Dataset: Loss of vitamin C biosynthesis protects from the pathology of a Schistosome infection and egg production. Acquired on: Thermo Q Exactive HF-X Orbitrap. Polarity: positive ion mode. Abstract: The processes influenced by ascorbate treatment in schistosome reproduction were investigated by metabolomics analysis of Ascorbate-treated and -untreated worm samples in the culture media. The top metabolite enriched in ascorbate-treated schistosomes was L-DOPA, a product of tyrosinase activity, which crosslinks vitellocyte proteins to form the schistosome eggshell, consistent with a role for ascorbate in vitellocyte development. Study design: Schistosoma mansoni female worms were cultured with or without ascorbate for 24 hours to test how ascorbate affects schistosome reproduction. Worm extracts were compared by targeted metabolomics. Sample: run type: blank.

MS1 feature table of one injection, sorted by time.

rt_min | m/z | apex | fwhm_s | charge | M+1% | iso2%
2.69 | 415.210 | 2.1e5 | 50 | - | - | -
2.69 | 212.101 | 2.0e5 | 6 | - | - | -
2.69 | 322.846 | 1.7e5 | 6 | - | - | -
2.69 | 413.776 | 1.6e5 | 7 | - | - | -
2.69 | 524.334 | 1.5e5 | 6 | - | - | -
2.69 | 96.081 | 8.7e4 | 26 | - | - | -
2.71 | 731.603 | 3.3e5 | 9 | 1 | 35 | -
2.71 | 258.278 | 3.1e5 | 8 | - | - | -
2.71 | 100.075 | 2.6e5 | 7 | - | - | -
2.71 | 228.178 | 1.5e5 | 6 | - | - | -
2.71 | 152.107 | 1.1e5 | 11 | - | - | -
2.71 | 243.684 | 1.0e5 | 8 | - | - | -
2.73 | 242.284 | 1.3e6 | 8 | 1 | 12 | -
2.73 | 230.247 | 7.5e5 | 7 | - | - | -
2.73 | 285.132 | 7.1e5 | 6 | - | - | -
2.73 | 480.549 | 6.9e5 | 6 | 1 | 24 | -
2.73 | 114.037 | 6.4e5 | 6 | - | - | -
2.73 | 282.278 | 6.2e5 | 7 | - | - | -
2.73 | 86.060 | 6.0e5 | 25 | - | - | -
2.73 | 302.268 | 6.0e5 | 16 | - | - | -
2.73 | 538.590 | 5.0e5 | 7 | 1 | 40 | -
2.73 | 371.326 | 5.0e5 | 5 | - | - | -
2.73 | 508.543 | 4.9e5 | 7 | 1 | 52 | -
2.73 | 227.175 | 4.9e5 | 8 | - | - | -
2.73 | 701.557 | 4.8e5 | 7 | 1 | 24 | -
2.73 | 292.190 | 4.3e5 | 6 | - | - | -
2.73 | 300.288 | 3.7e5 | 9 | - | - | -
2.73 | 480.512 | 3.3e5 | 9 | - | - | -
2.73 | 246.205 | 3.1e5 | 5 | - | - | -
2.73 | 330.190 | 3.1e5 | 18 | - | - | -
2.73 | 452.518 | 3.1e5 | 6 | 1 | 42 | -
2.73 | 121.064 | 3.1e5 | 9 | - | - | -
2.73 | 110.060 | 3.1e5 | 6 | - | - | -
2.73 | 492.549 | 2.2e5 | 8 | - | - | -
2.73 | 270.315 | 2.0e5 | 8 | - | - | -
2.73 | 650.437 | 1.6e5 | 9 | - | - | -
2.73 | 98.984 | 1.6e5 | 7 | - | - | -
2.73 | 464.519 | 1.6e5 | 10 | - | - | -
2.73 | 286.310 | 1.1e5 | 19 | - | - | -
2.75 | 410.470 | 1.2e6 | 5 | 1 | 30 | -
